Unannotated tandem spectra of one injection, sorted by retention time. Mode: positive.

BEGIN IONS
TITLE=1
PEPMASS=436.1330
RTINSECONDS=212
105.034 23
106.066 11
108.082 22
124.077 7
127.041 8
134.059 12
136.080 6
151.040 61
152.071 100
153.077 9
170.082 47
249.075 9
265.086 8
347.139 7
348.124 25
349.132 10
418.149 8
419.198 13
END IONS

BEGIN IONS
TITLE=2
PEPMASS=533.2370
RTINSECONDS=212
143.033 9
175.124 9
207.071 17
225.079 27
276.122 26
290.159 10
290.171 13
293.182 13
318.149 47
318.167 13
319.178 9
335.176 10
336.183 100
337.182 22
355.122 10
474.153 21
475.165 12
485.239 16
END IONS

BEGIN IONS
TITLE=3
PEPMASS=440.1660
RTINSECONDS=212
105.068 7
109.025 8
109.032 13
110.063 9
114.056 100
115.057 6
127.040 13
128.069 29
128.076 43
145.052 26
174.078 55
203.085 9
216.089 8
218.116 6
222.113 6
300.110 26
332.154 9
357.191 6
END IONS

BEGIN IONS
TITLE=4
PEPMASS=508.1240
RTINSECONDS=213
86.097 4
94.034 4
97.031 10
109.035 8
120.081 9
122.024 100
123.026 7
123.033 4
127.037 13
130.084 4
140.034 97
146.063 4
171.094 4
187.104 4
266.068 51
348.128 4
406.249 5
465.195 4
END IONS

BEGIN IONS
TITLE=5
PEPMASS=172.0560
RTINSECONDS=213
89.043 7
91.059 8
103.058 9
104.051 9
115.055 8
116.063 8
128.049 100
128.059 19
129.057 23
129.069 7
130.067 76
131.062 35
132.071 8
145.075 46
145.083 15
146.067 7
155.062 22
157.089 16
END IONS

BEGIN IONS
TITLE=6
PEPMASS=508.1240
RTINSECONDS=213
86.101 7
94.028 7
97.029 8
109.025 7
120.082 19
122.024 100
127.035 13
127.046 10
130.057 8
140.033 84
141.043 8
187.113 7
266.069 45
266.082 25
275.089 8
275.112 7
391.124 8
446.327 8
END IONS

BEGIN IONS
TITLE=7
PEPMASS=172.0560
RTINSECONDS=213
91.054 12
101.040 9
103.058 8
115.056 8
116.064 8
117.058 13
118.068 9
128.050 100
129.054 11
129.069 9
130.065 68
130.072 19
131.061 26
132.072 8
145.075 46
145.086 10
155.061 35
157.086 13
END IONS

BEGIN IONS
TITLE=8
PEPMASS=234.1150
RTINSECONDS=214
95.090 5
103.056 6
106.068 5
107.046 18
107.053 12
107.058 13
116.049 10
116.054 5
134.060 100
135.045 6
135.061 7
137.045 6
152.063 5
152.075 35
173.084 14
201.092 6
217.099 6
219.097 5
END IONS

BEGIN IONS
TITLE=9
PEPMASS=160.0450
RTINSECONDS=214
89.040 14
90.047 8
91.055 5
101.038 10
102.047 31
105.067 5
115.053 6
116.046 9
117.057 100
118.059 5
119.087 16
120.041 8
128.052 29
129.052 6
129.064 15
134.097 8
145.051 15
145.088 8
END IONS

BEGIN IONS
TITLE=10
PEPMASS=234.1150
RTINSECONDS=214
83.089 15
91.056 9
106.060 7
106.067 13
107.050 22
116.054 21
133.053 6
134.061 100
135.045 13
135.072 10
145.087 7
149.032 7
152.071 24
173.081 6
174.088 7
178.095 6
189.116 6
201.079 11
END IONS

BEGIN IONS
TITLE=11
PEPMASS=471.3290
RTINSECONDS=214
86.095 18
100.114 50
209.164 39
210.153 19
227.101 31
227.177 46
228.120 19
228.160 49
228.172 22
245.191 17
305.103 16
322.247 15
340.258 18
358.273 20
435.335 27
453.346 100
454.335 27
454.351 38
END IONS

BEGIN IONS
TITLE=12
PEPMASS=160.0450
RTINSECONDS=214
77.040 7
89.039 28
90.044 13
90.051 13
91.056 13
92.051 9
101.039 9
102.048 19
115.054 7
116.051 10
117.059 100
119.086 12
120.048 7
128.050 24
129.058 28
130.064 8
133.098 8
145.051 20
END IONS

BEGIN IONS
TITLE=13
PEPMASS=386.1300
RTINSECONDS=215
81.076 6
89.065 9
97.101 8
107.089 6
125.097 46
130.056 6
153.093 27
171.102 61
196.085 6
196.133 22
214.149 11
227.128 66
228.124 6
228.134 6
230.150 6
245.138 100
246.146 20
307.098 16
END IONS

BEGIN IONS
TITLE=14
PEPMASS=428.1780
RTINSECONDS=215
86.094 3
86.100 3
104.107 32
104.113 11
120.080 2
125.001 2
184.074 100
185.075 4
227.129 2
284.775 2
410.193 2
END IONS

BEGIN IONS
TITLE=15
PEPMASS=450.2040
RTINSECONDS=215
112.121 15
120.077 17
120.084 100
129.012 15
144.095 15
144.105 17
159.111 19
246.128 28
246.136 22
267.124 30
288.146 16
336.179 22
349.144 17
390.173 40
390.186 23
391.114 53
409.151 17
409.182 84
END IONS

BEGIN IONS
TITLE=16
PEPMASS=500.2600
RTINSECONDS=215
86.098 2
274.214 8
320.222 100
321.225 14
321.237 4
324.108 2
338.144 5
338.158 9
338.234 12
339.136 17
END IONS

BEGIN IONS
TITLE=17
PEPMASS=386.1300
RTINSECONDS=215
70.068 7
124.016 6
125.089 8
125.098 19
128.070 6
135.088 12
153.095 19
171.104 50
172.106 11
196.134 6
214.147 9
227.131 61
245.141 100
246.151 9
267.124 7
288.161 6
307.105 10
369.267 7
END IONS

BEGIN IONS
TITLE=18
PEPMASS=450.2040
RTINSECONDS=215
84.082 34
104.107 66
112.114 34
120.076 31
120.086 90
130.052 38
191.081 42
235.115 31
246.137 55
267.117 36
288.060 31
349.141 51
391.101 37
391.116 100
409.175 43
409.188 67
432.211 31
433.255 34
END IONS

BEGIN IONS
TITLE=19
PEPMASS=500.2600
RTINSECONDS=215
70.065 2
119.085 2
130.096 2
175.043 3
274.219 9
292.134 2
293.138 2
320.223 100
321.225 14
321.241 2
324.110 2
338.148 11
338.161 4
338.237 14
339.133 9
339.158 5
440.195 2
500.257 5
END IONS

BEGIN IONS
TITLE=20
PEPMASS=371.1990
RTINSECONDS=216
89.061 22
100.112 3
111.046 4
114.093 87
126.054 3
128.071 7
133.085 10
140.069 3
161.071 2
182.154 6
209.087 2
209.166 3
210.149 29
223.146 3
227.182 6
228.160 100
245.187 6
END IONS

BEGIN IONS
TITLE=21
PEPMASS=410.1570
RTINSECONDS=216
84.081 100
84.086 41
85.085 9
98.096 19
109.032 6
124.079 13
127.040 5
142.086 5
143.095 5
144.102 80
158.119 4
191.086 6
270.126 6
270.137 28
286.186 4
288.134 10
288.149 9
392.191 7
END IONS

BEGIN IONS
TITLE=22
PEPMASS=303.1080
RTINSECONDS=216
110.060 12
120.046 11
142.081 5
142.090 14
146.063 7
162.054 100
163.059 13
169.087 6
186.056 6
198.090 5
212.094 6
215.134 7
216.105 6
221.132 6
222.075 7
224.120 5
241.104 6
244.100 6
END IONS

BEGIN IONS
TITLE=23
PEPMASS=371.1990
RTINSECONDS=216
89.062 30
96.084 6
97.064 2
100.111 3
111.042 4
111.051 5
114.092 71
120.078 4
120.084 3
128.071 7
132.100 3
133.085 7
133.094 8
182.155 12
195.149 4
210.149 37
228.161 100
337.219 4
END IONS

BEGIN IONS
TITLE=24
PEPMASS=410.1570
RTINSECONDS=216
84.080 100
98.093 7
98.100 11
124.078 11
126.092 6
142.083 7
144.104 67
145.057 8
163.045 8
187.059 5
265.061 8
270.134 16
288.143 21
288.152 14
289.175 6
302.167 6
310.151 6
392.151 5
END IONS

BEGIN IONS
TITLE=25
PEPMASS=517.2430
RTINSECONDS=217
128.118 17
129.104 3
145.029 9
177.056 100
178.060 6
179.069 9
190.092 3
325.108 5
336.124 4
337.108 4
352.124 3
355.111 4
373.125 5
438.224 4
443.215 3
444.202 6
459.132 3
500.242 12
END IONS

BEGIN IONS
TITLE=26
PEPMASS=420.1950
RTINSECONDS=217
116.036 55
127.042 36
130.050 12
134.045 70
145.047 34
145.056 44
156.104 100
170.115 12
187.061 14
216.127 80
217.126 16
258.132 21
324.142 13
342.155 19
360.167 16
361.173 22
363.168 19
420.195 22
END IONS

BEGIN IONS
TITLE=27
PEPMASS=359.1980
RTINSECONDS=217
86.097 100
87.057 7
98.033 12
114.091 7
132.100 12
141.102 51
155.120 32
166.084 23
167.073 8
183.114 45
187.110 19
194.085 8
200.140 36
211.108 8
212.095 40
213.112 8
229.122 11
257.156 8
END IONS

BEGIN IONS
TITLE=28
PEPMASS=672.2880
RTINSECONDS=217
86.101 4
175.119 4
177.052 4
221.082 100
221.094 20
222.088 9
284.199 4
376.125 4
383.212 6
418.176 5
437.235 4
482.212 4
484.108 6
613.231 85
614.237 39
618.353 4
619.285 6
640.351 4
END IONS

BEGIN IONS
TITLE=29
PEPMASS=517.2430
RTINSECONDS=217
128.119 14
128.131 4
129.105 5
145.029 9
175.040 4
177.055 100
178.056 4
178.064 7
179.069 13
260.143 7
325.113 4
355.111 4
355.125 6
373.128 6
383.117 4
444.219 5
459.135 4
500.247 11
END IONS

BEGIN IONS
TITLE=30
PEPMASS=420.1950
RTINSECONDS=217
109.027 34
116.036 27
120.079 17
122.031 17
127.039 50
127.047 21
134.046 47
145.050 25
156.102 100
157.110 18
214.111 19
216.125 83
258.133 30
275.108 16
342.143 17
342.160 35
360.166 43
363.169 19
END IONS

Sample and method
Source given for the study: cover crops
Study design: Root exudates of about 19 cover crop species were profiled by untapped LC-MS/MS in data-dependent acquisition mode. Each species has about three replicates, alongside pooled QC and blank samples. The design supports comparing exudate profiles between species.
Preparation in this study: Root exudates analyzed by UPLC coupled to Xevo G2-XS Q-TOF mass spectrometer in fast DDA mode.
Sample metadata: material: root exudate
Study: CoverCrop RootExudates LCMS/MS DDA
Tags: cover crops
